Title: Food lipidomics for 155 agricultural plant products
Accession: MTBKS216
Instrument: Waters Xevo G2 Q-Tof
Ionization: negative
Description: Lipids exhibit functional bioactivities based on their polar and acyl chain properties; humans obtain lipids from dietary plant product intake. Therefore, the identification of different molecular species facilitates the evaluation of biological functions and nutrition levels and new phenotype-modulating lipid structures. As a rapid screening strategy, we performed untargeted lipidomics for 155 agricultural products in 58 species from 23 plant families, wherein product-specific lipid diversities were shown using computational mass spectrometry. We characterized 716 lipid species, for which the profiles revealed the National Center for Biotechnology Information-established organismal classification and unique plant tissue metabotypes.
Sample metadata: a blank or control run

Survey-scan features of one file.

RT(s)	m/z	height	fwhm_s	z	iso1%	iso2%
796	136.862	3.7e2	4	-	-	-
796	142.881	1.6e2	6	-	-	-
796	197.896	3.9e2	1	-	-	-
796	232.760	3.9e2	2	-	-	-
796	322.721	2.5e2	2	-	-	-
797	160.840	2.3e2	2	-	-	-
797	230.768	2.9e2	3	-	-	-
797	123.057	1.6e2	2	-	-	-
798	274.739	1.8e2	2	-	-	-
798	178.974	2.6e2	2	-	-	-
798	146.963	2.3e2	3	-	-	-
798	139.898	9.9e1	4	-	-	-
798	160.841	1.2e2	1	-	-	-
798	187.864	1.2e2	1	-	-	-
798	102.945	3.4e2	3	-	-	-
798	341.049	2.0e2	1	-	-	-
799	194.941	1.3e2	2	-	-	-
799	693.460	1.0e2	1	-	-	-
799	184.921	3.8e2	2	-	-	-
799	203.938	3.8e2	1	-	-	-
799	280.821	3.2e2	3	-	-	-
799	137.007	2.3e2	2	-	-	-
799	278.738	3.0e2	2	-	-	-
799	173.954	2.4e2	1	-	-	-
799	106.041	1.7e2	3	-	-	-
799	168.909	1.4e2	2	-	-	-
800	223.795	2.1e2	3	-	-	-
800	324.709	1.7e2	2	-	-	-
800	278.823	3.0e2	2	-	-	-
800	162.843	2.2e2	2	-	-	-
800	197.900	1.7e2	2	-	-	-
800	210.944	3.4e2	3	-	-	-
800	183.008	2.5e2	2	-	-	-
800	106.037	2.1e2	4	-	-	-
800	221.798	1.9e2	3	-	-	-
801	203.938	3.9e2	3	-	-	-
801	234.764	3.6e2	1	-	-	-
801	123.902	1.7e2	1	-	-	-
801	107.024	2.8e2	2	-	-	-
801	146.937	2.5e2	3	-	-	-
801	322.721	2.1e2	2	-	-	-
802	109.039	3.6e2	6	-	-	-
802	276.736	3.2e2	3	-	-	-
802	168.904	3.2e2	3	-	-	-
802	123.053	1.4e2	3	-	-	-
802	166.906	3.7e2	3	-	-	-
803	210.950	3.6e2	5	-	-	-
803	187.859	2.5e2	2	-	-	-
803	322.713	2.1e2	2	-	-	-
803	251.998	2.0e2	3	-	-	-
803	144.881	2.7e2	3	-	-	-
803	205.936	3.0e2	3	-	-	-
803	278.736	2.8e2	4	-	-	-
803	178.973	1.9e2	2	-	-	-
803	139.896	1.7e2	2	-	-	-
803	324.716	9.7e1	2	-	-	-
803	230.979	2.4e2	2	-	-	-
803	223.798	2.2e2	2	-	-	-
803	320.714	2.1e2	2	-	-	-
804	106.041	2.8e2	6	-	-	-
804	162.838	1.9e2	1	-	-	-
804	159.890	1.2e2	3	-	-	-
804	230.773	2.7e2	2	-	-	-
804	288.758	9.1e1	1	-	-	-
804	206.973	2.7e2	3	-	-	-
804	256.962	2.6e2	1	-	-	-
804	225.796	1.5e2	3	-	-	-
805	251.989	3.3e2	2	-	-	-
805	258.951	1.6e2	2	-	-	-
805	123.898	1.8e2	2	-	-	-
805	210.896	2.4e2	2	-	-	-
806	136.865	3.1e2	1	-	-	-
806	144.881	1.8e2	1	-	-	-
806	203.935	4.0e2	1	-	-	-
806	178.978	2.3e2	3	-	-	-
806	171.952	8.7e1	2	-	-	-
806	184.921	3.5e2	5	-	-	-
806	322.716	1.9e2	2	-	-	-
806	188.967	1.7e2	1	-	-	-
806	168.911	1.5e2	1	-	-	-
807	168.904	2.3e2	4	-	-	-
807	234.763	3.4e2	2	-	-	-
807	141.894	1.8e2	1	-	-	-
807	124.055	9.1e1	2	-	-	-
808	148.052	1.0e2	3	-	-	-
808	134.037	1.0e2	3	-	-	-
808	146.938	3.4e2	1	-	-	-
808	136.864	3.2e2	4	-	-	-
808	207.935	1.6e2	1	-	-	-
808	141.867	1.3e2	4	-	-	-
808	280.822	2.0e2	3	-	-	-
809	282.816	9.5e1	2	-	-	-
809	146.964	1.5e2	2	-	-	-
809	134.986	1.1e2	2	-	-	-
810	251.996	2.8e2	1	-	-	-
810	106.040	1.8e2	2	-	-	-
810	219.846	1.1e2	2	-	-	-
810	123.903	1.5e2	1	-	-	-
810	230.766	3.9e2	4	-	-	-
810	203.935	3.4e2	1	-	-	-
810	162.836	1.7e2	2	-	-	-
810	125.902	1.4e2	2	-	-	-
810	168.883	9.3e1	1	-	-	-
811	178.977	1.6e2	1	-	-	-
811	206.966	1.7e2	2	-	-	-
811	274.741	3.8e2	2	-	-	-
811	206.978	2.4e2	1	-	-	-
811	221.807	1.4e2	1	-	-	-
811	160.841	1.3e2	1	-	-	-
811	324.718	9.2e1	3	-	-	-
811	280.814	2.9e2	2	-	-	-
811	181.924	1.2e2	1	-	-	-
812	214.967	1.8e2	2	-	-	-
812	224.905	1.0e2	2	-	-	-
812	143.866	1.4e2	2	-	-	-
813	180.839	4.0e2	3	-	-	-
813	160.843	2.4e2	1	-	-	-
813	182.954	2.1e2	3	-	-	-
813	210.899	1.6e2	4	-	-	-
813	168.902	2.9e2	2	-	-	-
813	256.953	1.9e2	4	-	-	-
813	136.861	3.2e2	3	-	-	-
813	341.043	1.7e2	3	-	-	-
813	214.956	1.7e2	1	-	-	-
813	298.997	1.5e2	2	-	-	-
813	230.960	1.0e2	3	-	-	-
813	136.907	1.3e2	1	-	-	-
814	206.976	2.6e2	2	-	-	-
814	234.761	3.4e2	3	-	-	-
814	219.843	1.9e2	3	-	-	-
814	187.865	1.5e2	2	-	-	-
814	320.714	2.9e2	4	-	-	-
814	276.740	2.9e2	4	-	-	-
814	203.940	2.2e2	6	-	-	-
814	162.838	2.2e2	1	-	-	-
814	221.803	1.9e2	1	-	-	-
815	232.760	3.1e2	1	-	-	-
815	212.895	1.6e2	3	-	-	-
815	106.037	2.0e2	2	-	-	-
815	278.824	1.1e2	2	-	-	-
815	178.976	3.6e2	1	-	-	-
815	278.735	1.5e2	2	-	-	-
815	166.905	4.0e2	1	-	-	-
815	168.896	2.0e2	1	-	-	-
815	205.939	1.3e2	2	-	-	-
816	174.954	3.3e2	2	-	-	-
816	168.904	2.4e2	1	-	-	-
816	322.714	2.0e2	4	-	-	-
816	190.923	1.7e2	4	-	-	-
816	184.916	2.9e2	6	-	-	-
816	221.801	1.1e2	1	-	-	-
817	205.935	2.9e2	1	-	-	-
817	203.944	2.5e2	2	-	-	-
817	159.884	1.8e2	2	-	-	-
817	142.887	1.7e2	2	-	-	-
817	141.869	1.3e2	3	-	-	-
817	214.964	1.1e2	1	-	-	-
817	168.890	2.3e2	3	-	-	-
817	102.949	2.2e2	1	-	-	-
817	187.871	1.3e2	2	-	-	-
818	278.742	2.2e2	5	-	-	-
818	160.844	1.9e2	2	-	-	-
819	136.861	3.8e2	4	-	-	-
819	174.957	2.2e2	2	-	-	-
819	182.957	1.9e2	2	-	-	-
819	146.962	1.6e2	4	-	-	-
819	125.903	1.2e2	2	-	-	-
819	274.738	1.8e2	3	-	-	-
819	252.993	1.4e2	2	-	-	-
819	256.955	2.5e2	3	-	-	-
820	102.947	1.9e2	2	-	-	-
820	184.921	2.0e2	3	-	-	-
820	123.056	1.5e2	2	-	-	-
820	225.797	1.9e2	2	-	-	-
820	210.898	1.5e2	5	-	-	-
820	106.043	1.2e2	3	-	-	-
820	144.878	1.5e2	1	-	-	-
820	120.054	1.1e2	1	-	-	-
821	276.736	2.5e2	1	-	-	-
821	320.715	3.2e2	2	-	-	-
821	168.883	1.2e2	2	-	-	-
821	166.905	3.2e2	1	-	-	-
821	203.938	2.8e2	3	-	-	-
821	221.801	1.5e2	1	-	-	-
821	223.798	2.9e2	1	-	-	-
821	189.857	2.0e2	2	-	-	-
822	252.996	2.6e2	3	-	-	-
822	234.763	3.1e2	3	-	-	-
823	206.971	3.7e2	2	-	-	-
823	184.917	3.0e2	2	-	-	-
823	107.023	1.8e2	1	-	-	-
823	276.744	2.1e2	2	-	-	-
823	159.890	1.7e2	3	-	-	-
823	228.985	2.3e2	1	-	-	-
823	146.953	1.6e2	2	-	-	-
823	124.052	1.5e2	3	-	-	-
824	189.853	1.2e2	2	-	-	-
824	320.891	1.5e2	1	-	-	-
824	162.841	1.2e2	1	-	-	-
824	137.007	1.1e2	1	-	-	-
